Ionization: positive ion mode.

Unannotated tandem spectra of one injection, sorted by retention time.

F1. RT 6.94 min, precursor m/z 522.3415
[
522.342 <100>;
110.096 <57>;
504.331 <18>;
434.326 <18>;
416.315 <8>;
486.320 <5>;
93.070 <4>;
81.070 <3>;
109.065 <2>;
82.065 <2>;
91.054 <2>;
150.127 <2>;
95.085 <2>;
81.034 <1>
]

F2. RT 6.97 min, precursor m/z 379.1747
[
379.173 <100>;
361.161 <50>;
301.143 <45>;
315.158 <43>;
255.137 <38>;
241.123 <36>;
157.101 <33>;
227.106 <33>;
343.153 <32>;
333.169 <32>;
283.132 <32>;
347.151 <31>;
93.070 <30>;
119.085 <30>
]

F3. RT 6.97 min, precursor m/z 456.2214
[
421.184 <100>;
424.246 <79>;
389.161 <70>;
403.171 <67>;
407.172 <65>;
361.165 <64>;
234.856 <56>;
343.154 <54>;
375.182 <53>;
301.142 <53>;
371.148 <47>;
329.137 <47>;
283.132 <46>;
361.126 <44>
]

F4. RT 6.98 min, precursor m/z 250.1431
[
250.143 <100>;
190.122 <38>;
97.065 <17>;
162.091 <9>;
162.127 <7>;
134.096 <6>;
191.130 <6>;
172.111 <4>;
148.112 <3>;
176.107 <3>;
232.132 <2>;
94.065 <2>;
218.117 <1>;
132.081 <1>
]

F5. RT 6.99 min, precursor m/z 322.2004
[
322.201 <100>;
304.191 <29>;
121.065 <16>;
124.075 <9>;
305.138 <8>;
286.180 <7>;
304.158 <7>;
305.174 <7>;
287.164 <6>;
290.103 <6>;
220.133 <5>;
290.140 <5>;
138.091 <4>;
287.128 <4>
]

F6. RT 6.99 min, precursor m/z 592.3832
[
592.383 <100>;
140.107 <89>;
574.373 <12>;
122.096 <8>;
532.362 <5>;
514.351 <2>;
556.362 <2>
]

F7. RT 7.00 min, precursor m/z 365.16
[
365.157 <100>;
347.185 <56>;
227.106 <40>;
301.179 <38>;
347.147 <37>;
329.174 <37>;
145.101 <36>;
199.111 <35>;
171.116 <35>;
287.127 <33>;
157.101 <32>;
287.163 <32>;
259.132 <32>;
119.085 <31>
]

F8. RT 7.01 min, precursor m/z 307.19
[
307.189 <100>;
231.137 <65>;
151.075 <48>;
249.148 <47>;
141.054 <25>;
189.127 <21>;
289.143 <18>;
289.179 <18>;
125.096 <18>;
207.137 <18>;
109.065 <17>;
165.091 <17>;
187.111 <16>;
125.060 <14>
]

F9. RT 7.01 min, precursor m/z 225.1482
[
109.101 <100>;
225.148 <33>;
149.096 <31>;
207.137 <21>;
121.101 <20>;
147.117 <20>;
189.127 <17>;
107.085 <16>;
165.091 <13>;
165.127 <13>;
119.085 <10>;
95.085 <10>;
123.080 <9>;
161.132 <8>
]

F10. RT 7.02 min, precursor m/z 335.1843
[
335.184 <100>;
317.174 <82>;
271.169 <61>;
317.138 <57>;
299.163 <55>;
173.096 <52>;
159.117 <49>;
243.137 <47>;
109.065 <47>;
229.122 <47>;
257.116 <46>;
215.106 <45>;
289.143 <45>;
157.101 <44>
]

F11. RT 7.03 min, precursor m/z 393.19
[
393.191 <100>;
375.180 <72>;
269.153 <64>;
329.174 <52>;
315.158 <50>;
119.085 <44>;
297.148 <41>;
287.128 <40>;
357.169 <40>;
241.122 <36>;
145.101 <36>;
157.101 <36>;
185.132 <36>;
255.139 <36>
]

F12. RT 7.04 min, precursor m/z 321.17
[
321.169 <100>;
303.158 <72>;
275.164 <37>;
261.148 <33>;
257.153 <32>;
243.138 <32>;
285.148 <30>;
157.101 <29>;
187.112 <27>;
201.090 <26>;
159.117 <25>;
215.142 <24>;
215.107 <24>;
119.085 <24>
]

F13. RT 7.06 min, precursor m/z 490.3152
[
490.316 <100>;
110.096 <85>;
472.305 <40>;
416.315 <10>;
93.070 <4>;
454.294 <3>;
81.070 <3>;
462.320 <3>;
150.128 <2>;
81.033 <2>;
82.065 <2>;
109.065 <2>;
91.054 <2>
]

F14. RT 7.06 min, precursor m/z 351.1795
[
333.169 <100>;
351.180 <86>;
273.147 <71>;
101.060 <71>;
287.163 <70>;
315.158 <65>;
231.101 <50>;
245.117 <48>;
171.117 <47>;
305.174 <47>;
269.153 <44>;
81.070 <42>;
145.101 <42>;
185.096 <42>
]

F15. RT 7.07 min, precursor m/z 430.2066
[
363.143 <100>;
381.153 <94>;
335.148 <84>;
402.227 <83>;
303.121 <70>;
395.165 <64>;
321.132 <58>;
289.142 <54>;
109.065 <52>;
285.112 <48>;
257.116 <47>;
275.127 <47>;
203.106 <46>;
243.101 <45>
]

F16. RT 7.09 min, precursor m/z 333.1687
[
333.168 <100>;
315.158 <52>;
287.163 <32>;
135.044 <30>;
269.153 <30>;
255.138 <26>;
315.195 <25>;
157.101 <22>;
213.127 <21>;
145.101 <20>;
273.149 <20>;
133.101 <19>;
227.143 <19>;
171.116 <19>
]

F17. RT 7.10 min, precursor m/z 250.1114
[
182.049 <100>;
250.112 <55>;
194.049 <15>;
134.046 <4>;
165.023 <3>
]

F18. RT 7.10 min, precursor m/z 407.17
[
407.166 <100>;
389.198 <28>;
109.065 <24>;
375.138 <22>;
159.117 <22>;
269.117 <21>;
119.085 <20>;
135.080 <19>;
329.138 <19>;
157.101 <19>;
241.121 <19>;
145.101 <18>;
371.185 <18>;
343.191 <18>
]

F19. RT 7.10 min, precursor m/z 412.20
[
377.158 <100>;
363.141 <90>;
377.196 <87>;
331.153 <76>;
349.164 <75>;
395.165 <74>;
317.138 <73>;
359.185 <63>;
299.127 <53>;
229.122 <49>;
271.132 <49>;
345.133 <48>;
363.184 <48>;
289.143 <45>
]

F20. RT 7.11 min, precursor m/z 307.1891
[
307.189 <100>;
151.075 <66>;
231.138 <49>;
249.148 <32>;
289.179 <28>;
207.137 <27>;
189.127 <25>;
187.111 <20>;
141.054 <19>;
145.101 <18>;
289.143 <16>;
229.122 <16>;
233.117 <16>;
159.117 <15>
]

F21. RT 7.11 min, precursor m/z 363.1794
[
363.180 <100>;
345.169 <72>;
299.164 <48>;
317.174 <47>;
285.148 <37>;
327.159 <35>;
257.153 <33>;
243.137 <31>;
225.127 <27>;
171.116 <25>;
145.101 <24>;
157.101 <24>;
119.085 <24>;
271.168 <23>
]

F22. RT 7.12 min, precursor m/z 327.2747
[
327.275 <100>;
212.175 <34>;
152.143 <21>;
170.154 <17>;
268.227 <16>;
310.248 <14>;
267.242 <11>;
250.216 <8>;
195.149 <6>;
293.221 <5>;
189.090 <4>;
140.143 <4>;
153.127 <4>;
217.086 <3>
]

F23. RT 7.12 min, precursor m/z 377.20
[
377.195 <100>;
359.186 <57>;
359.147 <44>;
299.164 <42>;
345.217 <40>;
327.159 <34>;
313.179 <34>;
341.174 <32>;
145.101 <31>;
331.154 <31>;
109.064 <31>;
137.059 <31>;
313.143 <30>;
157.101 <30>
]

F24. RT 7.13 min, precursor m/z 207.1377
[
207.137 <100>;
151.075 <68>;
189.127 <63>;
165.127 <62>;
109.101 <57>;
147.117 <52>;
107.085 <32>;
119.085 <31>;
147.080 <29>;
161.132 <27>;
121.101 <26>;
123.080 <24>;
149.096 <22>;
179.143 <22>
]

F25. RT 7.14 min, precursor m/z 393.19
[
393.190 <100>;
375.179 <49>;
329.173 <41>;
315.158 <40>;
255.138 <37>;
173.096 <36>;
297.147 <34>;
119.085 <33>;
343.153 <33>;
145.101 <32>;
241.122 <32>;
109.065 <31>;
269.151 <31>;
227.106 <30>
]

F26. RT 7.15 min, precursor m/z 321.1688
[
321.169 <100>;
303.158 <75>;
275.164 <40>;
257.153 <39>;
243.137 <38>;
173.096 <34>;
261.148 <34>;
187.111 <34>;
107.085 <34>;
303.196 <30>;
215.107 <30>;
171.117 <29>;
145.101 <29>;
157.101 <29>
]

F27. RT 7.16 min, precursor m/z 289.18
[
289.178 <100>;
231.137 <89>;
271.168 <43>;
213.127 <26>;
229.156 <23>;
205.122 <18>;
187.111 <17>;
219.138 <17>;
189.127 <17>;
185.132 <14>;
85.066 <14>;
175.075 <13>;
135.080 <13>;
171.116 <13>
]

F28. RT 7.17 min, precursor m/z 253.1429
[
253.143 <100>;
179.106 <24>;
139.075 <24>;
221.117 <21>;
235.133 <18>;
193.085 <17>;
193.122 <15>;
161.096 <13>;
175.111 <13>;
207.138 <11>;
179.071 <11>;
119.085 <11>;
151.075 <10>;
105.070 <10>
]

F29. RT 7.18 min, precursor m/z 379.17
[
379.173 <100>;
361.164 <49>;
301.143 <41>;
315.158 <33>;
255.137 <32>;
171.116 <32>;
347.149 <30>;
107.085 <30>;
273.148 <29>;
145.101 <27>;
157.101 <27>;
199.111 <27>;
343.153 <27>;
227.107 <27>
]

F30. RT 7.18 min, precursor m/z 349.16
[
349.163 <100>;
331.190 <38>;
331.153 <36>;
285.148 <31>;
271.132 <30>;
243.137 <29>;
303.158 <28>;
145.101 <27>;
159.116 <25>;
313.179 <25>;
289.143 <24>;
119.085 <24>;
229.122 <22>;
107.085 <22>
]

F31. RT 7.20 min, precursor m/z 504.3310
[
504.332 <100>;
110.096 <90>;
486.321 <32>;
93.070 <9>;
430.331 <8>;
109.065 <6>;
107.085 <5>;
81.070 <5>;
121.065 <4>;
95.049 <4>;
135.081 <4>;
123.081 <4>;
95.085 <4>;
105.070 <4>
]

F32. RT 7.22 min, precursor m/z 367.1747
[
367.175 <100>;
112.112 <66>;
289.143 <59>;
173.096 <51>;
349.162 <51>;
271.132 <50>;
229.122 <49>;
257.116 <49>;
243.137 <47>;
215.107 <45>;
303.158 <44>;
331.152 <42>;
317.137 <42>;
107.085 <41>
]

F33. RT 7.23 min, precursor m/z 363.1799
[
363.180 <100>;
345.169 <61>;
299.163 <44>;
285.147 <35>;
317.174 <34>;
257.152 <31>;
327.158 <29>;
135.080 <26>;
225.128 <26>;
157.101 <25>;
271.167 <23>;
331.153 <22>;
239.143 <22>;
243.138 <22>
]

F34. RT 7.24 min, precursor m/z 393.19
[
393.190 <100>;
375.177 <52>;
315.159 <44>;
357.169 <37>;
119.085 <36>;
157.101 <35>;
171.117 <35>;
361.166 <33>;
297.148 <33>;
269.153 <32>;
105.070 <32>;
107.085 <32>;
159.116 <32>;
329.174 <31>
]

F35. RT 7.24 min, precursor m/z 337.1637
[
337.162 <100>;
235.132 <86>;
319.153 <52>;
259.133 <46>;
151.075 <41>;
127.075 <38>;
231.137 <37>;
273.148 <35>;
291.158 <34>;
301.143 <34>;
217.122 <34>;
171.116 <34>;
175.111 <33>;
319.189 <32>
]

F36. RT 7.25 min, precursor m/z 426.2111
[
391.173 <100>;
377.159 <95>;
408.311 <90>;
331.153 <76>;
359.148 <76>;
409.186 <72>;
345.169 <63>;
313.142 <61>;
373.162 <49>;
107.085 <45>;
363.181 <44>;
317.138 <41>;
93.070 <40>;
95.049 <39>
]

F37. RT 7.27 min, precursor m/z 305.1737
[
305.174 <100>;
287.163 <61>;
173.096 <52>;
245.153 <32>;
259.169 <32>;
269.153 <24>;
227.142 <23>;
263.163 <22>;
159.117 <21>;
157.101 <20>;
185.096 <19>;
287.127 <19>;
109.065 <18>;
161.096 <18>
]

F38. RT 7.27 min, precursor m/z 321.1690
[
321.169 <100>;
303.158 <66>;
243.138 <40>;
275.164 <39>;
261.147 <39>;
257.153 <38>;
285.148 <37>;
173.096 <34>;
201.127 <34>;
83.049 <32>;
107.085 <32>;
173.132 <28>;
201.091 <27>;
229.122 <27>
]

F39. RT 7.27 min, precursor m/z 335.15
[
335.147 <100>;
317.174 <56>;
271.168 <40>;
215.106 <39>;
299.164 <38>;
257.117 <32>;
257.153 <31>;
243.137 <30>;
109.065 <30>;
187.112 <30>;
317.137 <30>;
145.101 <29>;
289.179 <29>;
173.096 <28>
]

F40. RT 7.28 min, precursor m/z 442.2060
[
393.150 <100>;
407.161 <96>;
347.148 <90>;
375.140 <81>;
407.208 <68>;
424.287 <67>;
389.199 <61>;
315.121 <59>;
365.159 <59>;
329.138 <56>;
287.127 <56>;
187.112 <55>;
315.158 <50>;
393.192 <50>
]

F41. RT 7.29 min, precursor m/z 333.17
[
333.168 <100>;
315.158 <34>;
287.163 <27>;
273.148 <21>;
269.153 <20>;
157.101 <17>;
217.085 <16>;
213.127 <16>;
255.138 <16>;
199.112 <14>;
301.144 <14>;
119.085 <14>;
227.142 <14>;
171.117 <14>
]

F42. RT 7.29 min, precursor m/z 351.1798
[
351.178 <100>;
333.169 <95>;
287.163 <73>;
273.148 <66>;
171.117 <54>;
119.085 <53>;
315.158 <52>;
213.127 <50>;
157.101 <49>;
159.117 <48>;
301.143 <48>;
319.154 <46>;
109.064 <46>;
203.106 <44>
]

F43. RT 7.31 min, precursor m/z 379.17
[
379.173 <100>;
361.163 <46>;
301.143 <41>;
347.149 <33>;
119.085 <31>;
315.159 <30>;
333.169 <30>;
227.107 <29>;
259.132 <29>;
255.138 <28>;
107.085 <28>;
85.065 <28>;
241.122 <28>;
319.153 <27>
]

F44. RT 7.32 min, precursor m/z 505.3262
[
487.316 <100>;
505.326 <77>;
469.305 <37>;
389.279 <6>;
425.315 <6>;
177.091 <4>;
248.200 <4>;
98.096 <3>;
159.080 <2>;
451.296 <2>
]

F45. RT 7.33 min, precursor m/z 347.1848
[
347.185 <100>;
329.174 <57>;
283.169 <33>;
301.178 <28>;
311.163 <27>;
273.184 <26>;
213.128 <25>;
269.153 <24>;
171.116 <24>;
105.070 <23>;
211.147 <23>;
157.101 <22>;
255.138 <22>;
287.164 <22>
]

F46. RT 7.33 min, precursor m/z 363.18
[
363.179 <100>;
345.169 <60>;
299.163 <42>;
285.148 <41>;
317.174 <33>;
257.154 <29>;
157.101 <28>;
327.158 <27>;
271.132 <26>;
271.167 <26>;
107.085 <24>;
331.155 <24>;
303.159 <23>;
119.085 <23>
]

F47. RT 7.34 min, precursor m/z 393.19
[
393.189 <100>;
375.180 <46>;
315.158 <39>;
357.169 <37>;
229.122 <35>;
329.175 <33>;
297.148 <32>;
119.085 <32>;
241.122 <31>;
135.080 <31>;
269.154 <31>;
215.106 <30>;
107.085 <30>;
255.137 <30>
]

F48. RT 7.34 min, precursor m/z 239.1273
[
165.091 <100>;
179.106 <77>;
137.096 <50>;
239.126 <46>;
161.096 <46>;
207.101 <41>;
83.085 <37>;
139.075 <36>;
119.085 <34>;
133.101 <32>;
107.085 <31>;
137.059 <28>;
109.101 <28>;
147.080 <26>
]

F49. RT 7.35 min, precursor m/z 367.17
[
289.143 <100>;
229.122 <99>;
349.164 <88>;
257.117 <79>;
303.158 <78>;
335.149 <74>;
271.132 <70>;
321.169 <69>;
243.138 <68>;
187.112 <65>;
145.101 <65>;
161.096 <64>;
173.096 <62>;
119.086 <59>
]

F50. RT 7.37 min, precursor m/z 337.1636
[
235.132 <100>;
123.117 <58>;
337.162 <42>;
151.075 <40>;
97.028 <32>;
319.153 <29>;
189.127 <23>;
217.122 <22>;
273.148 <20>;
259.132 <20>;
231.137 <19>;
83.049 <19>;
207.137 <18>;
319.226 <18>
]

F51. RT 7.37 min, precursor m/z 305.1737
[
305.174 <100>;
173.096 <73>;
287.164 <57>;
245.153 <38>;
259.169 <34>;
273.087 <32>;
203.106 <25>;
159.116 <22>;
171.116 <20>;
157.101 <20>;
245.114 <19>;
199.111 <19>;
185.096 <18>;
227.143 <18>
]

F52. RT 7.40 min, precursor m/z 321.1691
[
321.168 <100>;
303.158 <65>;
243.137 <43>;
257.153 <42>;
261.148 <41>;
173.096 <36>;
275.164 <36>;
285.148 <33>;
215.143 <31>;
159.117 <30>;
187.111 <29>;
289.143 <29>;
145.101 <29>;
107.085 <29>
]

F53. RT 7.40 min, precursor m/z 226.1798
[
226.180 <100>;
208.169 <47>;
180.174 <13>;
110.096 <4>;
138.091 <3>;
198.185 <2>;
83.086 <2>;
208.142 <2>;
162.007 <2>;
108.089 <2>;
107.085 <2>;
84.960 <2>;
150.100 <2>;
95.085 <2>
]

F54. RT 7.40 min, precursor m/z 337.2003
[
235.133 <100>;
337.200 <94>;
151.075 <40>;
97.028 <35>;
189.127 <19>;
207.138 <18>;
319.153 <17>;
217.122 <15>;
123.117 <14>;
259.132 <13>;
305.174 <13>;
171.116 <12>;
305.137 <11>;
161.096 <11>
]

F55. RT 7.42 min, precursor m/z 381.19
[
381.194 <100>;
363.180 <85>;
285.148 <81>;
173.096 <78>;
189.054 <77>;
243.137 <73>;
257.153 <72>;
303.121 <70>;
303.159 <69>;
157.100 <68>;
109.065 <67>;
229.121 <64>;
215.106 <63>;
107.085 <63>
]

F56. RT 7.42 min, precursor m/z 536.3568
[
536.358 <100>;
110.096 <50>;
518.347 <18>;
448.343 <12>;
430.331 <7>;
109.064 <6>;
500.337 <6>;
93.070 <5>;
81.070 <4>;
492.368 <4>;
119.086 <3>;
135.080 <3>;
105.070 <3>;
95.049 <2>
]

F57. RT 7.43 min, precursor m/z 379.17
[
379.173 <100>;
315.158 <46>;
361.163 <40>;
301.143 <39>;
347.149 <34>;
241.122 <34>;
145.101 <34>;
107.085 <32>;
171.116 <32>;
361.203 <31>;
273.147 <31>;
157.101 <30>;
333.169 <30>;
287.127 <29>
]

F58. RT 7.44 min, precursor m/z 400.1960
[
336.143 <100>;
365.158 <99>;
351.143 <86>;
305.138 <79>;
383.168 <78>;
333.132 <66>;
294.133 <64>;
337.163 <50>;
245.117 <48>;
273.112 <48>;
319.153 <47>;
323.148 <45>;
287.127 <44>;
333.169 <43>
]

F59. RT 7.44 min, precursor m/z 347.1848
[
347.184 <100>;
329.174 <49>;
283.169 <37>;
301.179 <29>;
311.164 <23>;
227.106 <20>;
269.153 <19>;
157.101 <18>;
119.085 <17>;
329.137 <16>;
107.085 <16>;
133.101 <15>;
161.096 <15>;
255.137 <15>
]

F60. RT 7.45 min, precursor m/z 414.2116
[
379.174 <100>;
365.161 <95>;
319.155 <81>;
347.150 <79>;
287.129 <61>;
305.139 <58>;
259.132 <57>;
181.123 <56>;
301.144 <55>;
333.171 <54>;
397.187 <51>;
361.165 <47>;
396.287 <43>;
337.166 <42>
]

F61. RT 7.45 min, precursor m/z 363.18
[
363.179 <100>;
345.169 <56>;
299.163 <38>;
285.148 <37>;
257.153 <33>;
317.174 <31>;
197.132 <30>;
327.158 <28>;
331.154 <27>;
105.070 <26>;
145.101 <26>;
271.168 <26>;
81.070 <25>;
271.133 <25>
]

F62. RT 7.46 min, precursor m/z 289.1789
[
149.096 <100>;
289.179 <79>;
231.138 <61>;
271.169 <51>;
213.127 <38>;
135.080 <21>;
173.096 <20>;
185.132 <20>;
229.158 <18>;
229.122 <17>;
243.137 <16>;
187.111 <16>;
137.096 <16>;
271.133 <14>
]

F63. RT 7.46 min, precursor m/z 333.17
[
333.168 <100>;
315.159 <49>;
287.163 <37>;
145.101 <28>;
157.101 <28>;
273.148 <26>;
255.138 <26>;
227.142 <26>;
269.153 <25>;
107.086 <23>;
297.148 <22>;
213.126 <22>;
187.112 <21>;
159.116 <21>
]

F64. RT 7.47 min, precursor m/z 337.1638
[
337.163 <100>;
319.153 <57>;
259.132 <56>;
319.190 <42>;
291.158 <40>;
277.143 <38>;
245.117 <37>;
305.138 <37>;
273.148 <36>;
231.137 <36>;
217.122 <36>;
119.085 <34>;
107.085 <34>;
161.096 <33>
]

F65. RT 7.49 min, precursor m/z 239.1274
[
105.033 <100>;
163.075 <98>;
179.106 <63>;
239.127 <55>;
197.117 <46>;
161.096 <27>;
207.101 <25>;
221.117 <25>;
181.085 <23>;
193.122 <22>;
83.049 <22>;
133.101 <20>;
119.085 <18>;
151.111 <18>
]

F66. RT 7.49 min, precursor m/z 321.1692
[
321.169 <100>;
303.158 <71>;
257.153 <41>;
275.163 <36>;
261.147 <36>;
243.137 <32>;
159.117 <30>;
215.143 <28>;
187.111 <28>;
215.107 <25>;
157.101 <25>;
289.144 <25>;
107.085 <25>;
145.101 <24>
]

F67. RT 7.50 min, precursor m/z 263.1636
[
263.163 <100>;
147.080 <13>;
161.096 <12>;
203.143 <11>;
189.090 <11>;
119.085 <10>;
245.153 <10>;
207.101 <9>;
203.106 <8>;
133.101 <8>;
159.117 <7>;
157.101 <7>;
245.117 <6>;
135.080 <6>
]

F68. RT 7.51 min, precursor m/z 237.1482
[
237.148 <100>;
123.080 <33>;
125.096 <18>;
177.127 <17>;
219.138 <12>;
145.101 <11>;
205.122 <10>;
159.117 <9>;
177.091 <8>;
93.070 <8>;
113.059 <8>;
163.111 <7>;
135.117 <7>;
149.096 <6>
]

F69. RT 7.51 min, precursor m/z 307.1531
[
307.152 <100>;
289.179 <35>;
187.111 <33>;
173.096 <29>;
247.132 <29>;
275.128 <29>;
289.143 <29>;
229.122 <28>;
159.117 <25>;
119.085 <24>;
215.106 <23>;
271.168 <22>;
145.101 <22>;
201.127 <21>
]

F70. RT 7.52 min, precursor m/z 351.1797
[
351.179 <100>;
333.168 <75>;
287.163 <64>;
273.148 <56>;
245.153 <48>;
213.127 <47>;
107.085 <47>;
305.174 <46>;
231.138 <45>;
301.142 <45>;
135.080 <42>;
173.096 <42>;
315.158 <41>;
199.111 <40>
]

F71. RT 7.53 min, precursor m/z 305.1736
[
305.174 <100>;
259.169 <58>;
287.163 <50>;
245.153 <29>;
171.117 <23>;
245.116 <23>;
157.101 <23>;
199.112 <21>;
159.117 <19>;
177.127 <19>;
119.085 <18>;
203.106 <18>;
241.158 <17>;
227.107 <17>
]

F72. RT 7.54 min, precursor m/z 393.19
[
393.189 <100>;
375.179 <55>;
119.085 <48>;
315.158 <45>;
361.164 <44>;
329.174 <44>;
157.101 <41>;
107.085 <39>;
109.065 <38>;
173.096 <38>;
95.085 <37>;
357.168 <36>;
145.101 <36>;
255.138 <36>
]

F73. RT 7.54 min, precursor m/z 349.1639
[
349.163 <100>;
331.190 <55>;
331.153 <45>;
303.158 <37>;
271.134 <36>;
285.184 <32>;
285.148 <32>;
107.085 <31>;
313.179 <31>;
243.138 <31>;
119.085 <30>;
229.122 <30>;
257.154 <28>;
187.111 <27>
]

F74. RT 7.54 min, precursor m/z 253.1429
[
121.101 <100>;
175.111 <69>;
253.142 <52>;
147.117 <51>;
193.122 <51>;
133.101 <37>;
221.117 <37>;
107.085 <33>;
119.085 <27>;
235.132 <25>;
157.101 <24>;
161.096 <24>;
105.070 <24>;
207.138 <23>
]

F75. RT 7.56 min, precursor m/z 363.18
[
363.178 <100>;
345.169 <48>;
285.148 <36>;
107.085 <31>;
317.174 <31>;
331.153 <31>;
327.158 <28>;
299.163 <28>;
123.080 <27>;
257.153 <27>;
271.167 <26>;
225.128 <25>;
109.065 <25>;
303.158 <25>
]

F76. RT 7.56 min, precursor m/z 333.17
[
333.168 <100>;
315.158 <56>;
287.163 <43>;
315.195 <36>;
107.085 <35>;
269.153 <34>;
255.137 <33>;
157.101 <29>;
145.101 <29>;
227.143 <28>;
273.148 <27>;
171.116 <26>;
213.126 <25>;
133.101 <25>
]

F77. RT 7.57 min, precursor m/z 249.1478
[
95.049 <100>;
249.148 <31>;
111.080 <12>;
231.137 <11>;
207.138 <11>;
153.091 <9>;
189.127 <9>;
189.090 <8>;
83.085 <8>;
107.085 <7>;
203.143 <7>;
119.085 <6>;
191.106 <6>;
161.096 <5>
]

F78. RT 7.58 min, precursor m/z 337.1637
[
337.163 <100>;
259.132 <57>;
319.153 <56>;
235.132 <52>;
319.190 <46>;
217.122 <44>;
171.117 <42>;
231.137 <42>;
277.143 <41>;
305.138 <40>;
107.086 <40>;
145.101 <38>;
121.101 <37>;
203.106 <37>
]

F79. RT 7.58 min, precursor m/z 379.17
[
379.173 <100>;
301.143 <54>;
347.148 <51>;
361.161 <49>;
119.085 <49>;
241.122 <47>;
199.111 <44>;
255.138 <43>;
343.154 <41>;
319.154 <41>;
107.085 <40>;
171.117 <39>;
361.201 <39>;
161.096 <38>
]

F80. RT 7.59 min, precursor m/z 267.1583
[
267.158 <100>;
235.132 <100>;
207.138 <93>;
217.122 <50>;
193.122 <34>;
189.127 <27>;
97.065 <25>;
161.096 <19>;
207.102 <19>;
175.111 <19>;
151.111 <16>;
93.070 <15>;
151.075 <15>;
123.080 <14>
]

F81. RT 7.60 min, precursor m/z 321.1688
[
321.168 <100>;
303.158 <59>;
261.148 <31>;
257.153 <27>;
243.138 <27>;
201.127 <24>;
275.164 <23>;
215.143 <22>;
201.090 <22>;
187.111 <21>;
215.107 <21>;
173.096 <21>;
303.194 <21>;
119.085 <21>
]

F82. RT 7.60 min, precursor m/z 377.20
[
377.194 <100>;
359.185 <58>;
299.163 <41>;
313.179 <35>;
317.138 <30>;
93.070 <29>;
299.127 <29>;
95.085 <29>;
359.147 <28>;
327.158 <28>;
109.064 <27>;
271.165 <27>;
119.085 <27>;
331.190 <27>
]

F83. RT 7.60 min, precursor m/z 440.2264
[
405.190 <100>;
391.177 <73>;
373.165 <68>;
345.170 <64>;
387.176 <56>;
359.185 <55>;
327.158 <48>;
119.085 <42>;
299.164 <41>;
423.209 <38>;
107.085 <38>;
109.101 <38>;
313.143 <38>;
331.153 <38>
]

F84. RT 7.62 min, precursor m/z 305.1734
[
305.173 <100>;
287.163 <75>;
259.168 <39>;
245.153 <31>;
157.101 <27>;
245.116 <26>;
159.117 <24>;
269.153 <24>;
199.111 <24>;
145.101 <24>;
241.159 <23>;
119.085 <23>;
203.106 <22>;
217.122 <21>
]

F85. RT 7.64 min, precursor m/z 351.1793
[
351.179 <100>;
333.168 <63>;
273.148 <60>;
287.163 <52>;
305.174 <49>;
315.158 <46>;
145.101 <43>;
159.117 <43>;
93.070 <42>;
171.116 <41>;
107.085 <41>;
245.153 <40>;
157.101 <39>;
301.142 <37>
]

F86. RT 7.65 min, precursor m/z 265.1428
[
265.143 <100>;
205.122 <86>;
247.132 <65>;
219.138 <48>;
233.116 <46>;
191.106 <46>;
187.111 <37>;
205.085 <37>;
145.101 <36>;
159.117 <35>;
173.096 <34>;
181.086 <29>;
201.127 <26>;
149.096 <26>
]

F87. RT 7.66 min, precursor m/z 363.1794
[
363.179 <100>;
345.169 <56>;
299.163 <34>;
285.148 <33>;
327.158 <31>;
317.174 <27>;
119.085 <27>;
171.116 <26>;
157.101 <24>;
93.070 <22>;
197.132 <22>;
331.154 <22>;
107.085 <22>;
257.153 <22>
]

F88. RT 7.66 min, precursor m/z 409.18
[
93.070 <100>;
331.153 <78>;
119.085 <77>;
299.127 <70>;
285.148 <68>;
257.117 <67>;
271.133 <67>;
313.142 <65>;
95.049 <65>;
107.085 <64>;
95.085 <62>;
345.169 <61>;
161.096 <61>;
121.101 <61>
]

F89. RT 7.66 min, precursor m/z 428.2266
[
393.192 <100>;
379.177 <96>;
361.164 <74>;
333.169 <61>;
319.154 <52>;
301.142 <50>;
315.159 <48>;
319.116 <46>;
333.132 <45>;
107.085 <44>;
329.138 <43>;
343.153 <42>;
347.182 <41>;
375.180 <41>
]

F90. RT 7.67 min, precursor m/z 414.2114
[
165.091 <100>;
365.159 <98>;
379.174 <94>;
347.148 <74>;
319.153 <72>;
287.127 <62>;
179.106 <59>;
109.065 <59>;
301.143 <54>;
241.122 <53>;
259.132 <51>;
107.085 <48>;
333.133 <47>;
95.049 <46>
]

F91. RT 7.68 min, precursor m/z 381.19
[
331.154 <100>;
303.159 <94>;
173.096 <93>;
285.148 <90>;
363.181 <85>;
119.085 <84>;
243.137 <81>;
257.153 <81>;
145.101 <76>;
271.132 <76>;
183.117 <73>;
187.111 <73>;
215.107 <73>;
177.091 <73>
]
